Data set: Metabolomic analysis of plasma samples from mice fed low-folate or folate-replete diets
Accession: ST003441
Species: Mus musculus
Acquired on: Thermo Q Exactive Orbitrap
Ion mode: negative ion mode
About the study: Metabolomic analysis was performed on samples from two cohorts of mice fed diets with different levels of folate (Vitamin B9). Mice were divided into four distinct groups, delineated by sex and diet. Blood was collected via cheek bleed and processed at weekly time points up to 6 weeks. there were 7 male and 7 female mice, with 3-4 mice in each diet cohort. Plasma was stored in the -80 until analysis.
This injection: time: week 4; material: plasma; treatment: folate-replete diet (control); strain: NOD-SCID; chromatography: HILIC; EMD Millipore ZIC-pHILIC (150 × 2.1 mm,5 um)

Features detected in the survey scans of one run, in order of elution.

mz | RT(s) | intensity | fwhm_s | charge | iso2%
868.410 | 449 | 1.4e5 | 38 | - | -
292.892 | 449 | 1.4e5 | 27 | - | -
310.130 | 449 | 9.2e4 | 76 | - | -
215.057 | 449 | 7.3e4 | 131 | - | -
325.145 | 449 | 7.3e4 | 14 | - | -
257.115 | 449 | 6.8e4 | 11 | - | -
850.905 | 449 | 6.6e4 | 17 | - | -
119.067 | 449 | 5.5e4 | 11 | - | -
154.049 | 449 | 4.8e4 | 12 | - | -
280.029 | 449 | 4.0e4 | 19 | - | -
201.077 | 450 | 7.5e4 | 89 | - | -
94.982 | 450 | 7.0e4 | 26 | - | -
134.973 | 450 | 6.1e4 | 35 | - | -
156.067 | 450 | 5.4e4 | 30 | - | -
276.109 | 450 | 4.4e4 | 13 | - | -
294.036 | 450 | 4.2e4 | 7 | - | -
729.058 | 450 | 3.3e4 | 12 | - | -
220.937 | 452 | 5.1e4 | 43 | - | -
729.345 | 452 | 4.2e4 | 11 | - | -
244.119 | 452 | 3.6e4 | 74 | - | -
317.113 | 453 | 5.7e4 | 7 | - | -
402.135 | 455 | 1.5e5 | 22 | - | -
966.244 | 455 | 1.2e5 | 7 | - | -
361.075 | 455 | 3.8e4 | 9 | - | -
850.739 | 456 | 6.0e4 | 37 | 2 | -
215.140 | 456 | 5.3e4 | 14 | - | -
868.576 | 456 | 4.3e4 | 19 | - | -
258.015 | 456 | 4.0e4 | 22 | - | -
966.689 | 457 | 1.7e5 | 35 | - | -
151.061 | 457 | 1.6e5 | 12 | - | -
870.119 | 457 | 8.3e4 | 18 | - | -
308.013 | 457 | 6.1e4 | 24 | - | -
249.008 | 458 | 3.0e5 | 16 | - | -
869.720 | 458 | 9.5e4 | 33 | - | -
333.013 | 458 | 7.9e4 | 11 | - | -
413.137 | 458 | 5.6e4 | 20 | - | -
391.093 | 458 | 3.4e4 | 21 | - | -
870.219 | 458 | 3.3e4 | 22 | - | -
242.041 | 459 | 1.9e5 | 21 | - | -
966.131 | 459 | 8.0e4 | 15 | 3 | -
159.030 | 459 | 6.2e4 | 19 | - | -
342.168 | 459 | 5.8e4 | 24 | - | -
184.062 | 459 | 4.9e4 | 96 | - | -
232.925 | 461 | 4.1e5 | 29 | - | -
415.132 | 461 | 9.9e4 | 14 | - | -
586.181 | 461 | 9.3e4 | 11 | 1 | -
215.093 | 461 | 7.2e4 | 69 | - | -
242.104 | 461 | 4.8e4 | 19 | - | -
937.633 | 461 | 4.6e4 | 14 | - | -
396.866 | 461 | 4.0e4 | 57 | - | -
286.913 | 461 | 3.9e4 | 31 | - | -
221.183 | 461 | 3.5e4 | 58 | - | -
861.556 | 461 | 3.5e4 | 50 | - | -
310.097 | 461 | 3.4e4 | 18 | - | -
399.097 | 462 | 2.6e5 | 12 | 1 | -
401.183 | 462 | 2.5e5 | 14 | - | -
405.105 | 462 | 2.1e5 | 14 | - | -
432.010 | 462 | 2.0e5 | 12 | - | -
869.919 | 462 | 1.2e5 | 19 | - | -
218.023 | 462 | 1.2e5 | 20 | - | -
413.999 | 462 | 1.1e5 | 14 | - | -
857.525 | 462 | 7.5e4 | 31 | 1 | -
310.903 | 462 | 7.3e4 | 31 | - | -
604.239 | 462 | 7.1e4 | 13 | - | -
233.925 | 462 | 6.8e4 | 24 | - | -
245.115 | 462 | 6.3e4 | 19 | - | -
234.922 | 462 | 5.2e4 | 16 | - | -
363.057 | 462 | 4.7e4 | 15 | - | -
442.037 | 462 | 4.5e4 | 13 | - | -
384.000 | 462 | 3.9e4 | 15 | - | -
265.074 | 462 | 3.8e4 | 5 | - | -
173.009 | 463 | 3.5e5 | 28 | 1 | -
163.040 | 463 | 2.7e5 | 14 | 1 | -
212.076 | 463 | 2.5e5 | 18 | 1 | -
269.115 | 463 | 2.4e5 | 19 | 1 | -
217.120 | 463 | 1.6e5 | 12 | - | -
409.125 | 463 | 1.3e5 | 14 | - | -
966.911 | 463 | 9.2e4 | 22 | - | -
342.044 | 463 | 8.7e4 | 14 | - | -
304.981 | 463 | 8.2e4 | 14 | - | -
869.617 | 463 | 8.2e4 | 16 | - | -
392.147 | 463 | 7.5e4 | 8 | - | -
869.518 | 463 | 6.5e4 | 27 | 2 | -
220.047 | 463 | 5.3e4 | 15 | - | -
427.087 | 463 | 5.2e4 | 16 | - | -
361.141 | 463 | 4.7e4 | 9 | - | -
228.050 | 463 | 4.5e4 | 18 | - | -
192.098 | 463 | 4.4e4 | 12 | - | -
371.169 | 463 | 4.0e4 | 6 | - | -
236.025 | 463 | 3.9e4 | 15 | - | -
260.918 | 463 | 3.4e4 | 67 | - | -
439.996 | 463 | 3.4e4 | 6 | - | -
396.168 | 463 | 3.4e4 | 80 | - | -
142.999 | 464 | 4.5e5 | 25 | - | -
189.091 | 464 | 3.7e5 | 13 | - | -
966.577 | 464 | 2.4e5 | 15 | - | -
354.084 | 464 | 1.5e5 | 16 | 1 | -
403.178 | 464 | 1.3e5 | 12 | - | -
372.095 | 464 | 1.3e5 | 14 | - | -
269.000 | 464 | 1.2e5 | 14 | - | -
869.818 | 464 | 1.2e5 | 19 | - | -
594.212 | 464 | 1.1e5 | 13 | 1 | 74
271.094 | 464 | 9.5e4 | 20 | - | -
967.022 | 464 | 9.4e4 | 14 | - | -
172.071 | 464 | 7.9e4 | 13 | - | -
362.018 | 464 | 7.6e4 | 12 | - | -
270.998 | 464 | 7.1e4 | 11 | - | -
421.080 | 464 | 6.5e4 | 14 | - | -
302.056 | 464 | 5.5e4 | 13 | - | -
336.022 | 464 | 5.0e4 | 11 | - | -
207.997 | 464 | 5.0e4 | 14 | - | -
235.122 | 464 | 4.1e4 | 90 | - | -
277.966 | 464 | 3.5e4 | 14 | - | -
279.027 | 464 | 3.5e4 | 12 | - | -
208.993 | 465 | 1.9e5 | 13 | - | -
119.035 | 465 | 1.6e5 | 17 | - | -
119.050 | 465 | 1.4e5 | 13 | - | -
227.104 | 465 | 5.8e4 | 19 | - | -
253.020 | 465 | 5.4e4 | 18 | - | -
330.997 | 465 | 5.3e4 | 14 | - | -
364.111 | 465 | 4.6e4 | 16 | - | -
364.949 | 465 | 4.6e4 | 9 | - | -
180.130 | 465 | 4.4e4 | 15 | - | -
406.109 | 465 | 3.9e4 | 13 | - | -
135.045 | 465 | 3.5e4 | 110 | - | -
281.151 | 465 | 3.4e4 | 143 | - | -
360.124 | 466 | 2.1e5 | 31 | 1 | -
286.971 | 466 | 2.0e5 | 12 | - | -
966.355 | 466 | 1.5e5 | 12 | - | -
155.002 | 466 | 8.1e4 | 13 | - | -
306.077 | 466 | 5.5e4 | 32 | - | -
302.136 | 466 | 5.2e4 | 18 | - | -
285.974 | 466 | 4.9e4 | 15 | - | -
380.906 | 466 | 3.4e4 | 20 | - | -
289.105 | 468 | 1.1e5 | 26 | - | -
180.077 | 468 | 7.5e4 | 12 | - | -
369.111 | 468 | 6.9e4 | 21 | - | -
252.069 | 468 | 6.6e4 | 19 | - | -
217.109 | 468 | 6.1e4 | 16 | - | -
401.158 | 468 | 4.7e4 | 20 | - | -
260.039 | 468 | 3.9e4 | 19 | - | -
212.024 | 469 | 4.2e5 | 14 | 1 | -
238.987 | 469 | 3.3e4 | 11 | - | -
297.048 | 470 | 1.1e5 | 78 | - | -
324.073 | 471 | 1.5e5 | 19 | 1 | -
341.173 | 472 | 1.7e5 | 12 | 1 | -
88.040 | 472 | 5.2e4 | 26 | - | -
351.200 | 472 | 5.0e4 | 12 | - | -
246.099 | 473 | 8.6e4 | 14 | - | -
363.155 | 473 | 5.5e4 | 9 | - | -
870.219 | 473 | 4.4e4 | 8 | - | -
326.063 | 473 | 3.7e4 | 11 | - | -
304.081 | 475 | 4.5e4 | 12 | - | -
236.060 | 475 | 3.6e4 | 14 | - | -
219.051 | 476 | 3.6e5 | 13 | 1 | -
140.072 | 476 | 1.2e5 | 138 | - | -
73.030 | 476 | 9.8e4 | 15 | - | -
216.088 | 476 | 9.5e4 | 14 | - | -
159.078 | 476 | 6.6e4 | 12 | - | -
283.069 | 476 | 4.3e4 | 17 | - | -
116.035 | 476 | 4.0e4 | 56 | - | -
222.099 | 477 | 2.9e5 | 11 | 1 | -
290.068 | 477 | 6.8e4 | 11 | - | -
160.098 | 477 | 5.8e4 | 11 | - | -
225.038 | 477 | 4.8e4 | 8 | - | -
262.130 | 477 | 4.5e4 | 7 | - | -
327.160 | 477 | 4.4e4 | 12 | - | -
246.982 | 477 | 4.4e4 | 9 | - | -
225.056 | 477 | 3.8e4 | 37 | - | -
216.099 | 478 | 3.6e5 | 17 | 1 | -
158.119 | 478 | 1.0e5 | 12 | - | -
141.017 | 478 | 7.3e4 | 12 | - | -
282.066 | 478 | 4.8e4 | 12 | - | -
167.013 | 478 | 4.7e4 | 32 | - | -
851.072 | 478 | 4.2e4 | 8 | - | -
132.067 | 479 | 5.1e4 | 20 | - | -
429.153 | 479 | 4.0e4 | 32 | - | -
206.031 | 481 | 5.9e4 | 33 | - | -
99.045 | 481 | 3.6e4 | 26 | - | -
259.076 | 482 | 4.9e4 | 8 | - | -
205.072 | 482 | 3.6e4 | 31 | - | -
242.115 | 483 | 2.1e5 | 18 | 1 | -
299.069 | 483 | 7.6e4 | 11 | - | -
343.115 | 483 | 4.8e4 | 11 | - | -
175.073 | 483 | 4.4e4 | 28 | - | -
330.048 | 483 | 3.5e4 | 23 | - | -
367.106 | 484 | 1.8e5 | 12 | 1 | -
361.008 | 485 | 4.2e5 | 14 | 1 | -
313.068 | 485 | 2.4e5 | 13 | 1 | -
366.110 | 485 | 5.2e4 | 12 | - | -
225.089 | 485 | 5.0e4 | 18 | - | -
189.041 | 485 | 3.9e4 | 45 | - | -
360.012 | 487 | 1.0e5 | 15 | - | -
220.937 | 487 | 5.6e4 | 33 | - | -
396.866 | 487 | 3.4e4 | 24 | - | -
251.078 | 488 | 1.6e5 | 10 | - | -
301.105 | 488 | 1.1e5 | 11 | - | -
438.985 | 488 | 8.0e4 | 14 | 1 | -
137.987 | 488 | 8.0e4 | 14 | - | -
215.033 | 488 | 6.9e4 | 14 | - | -
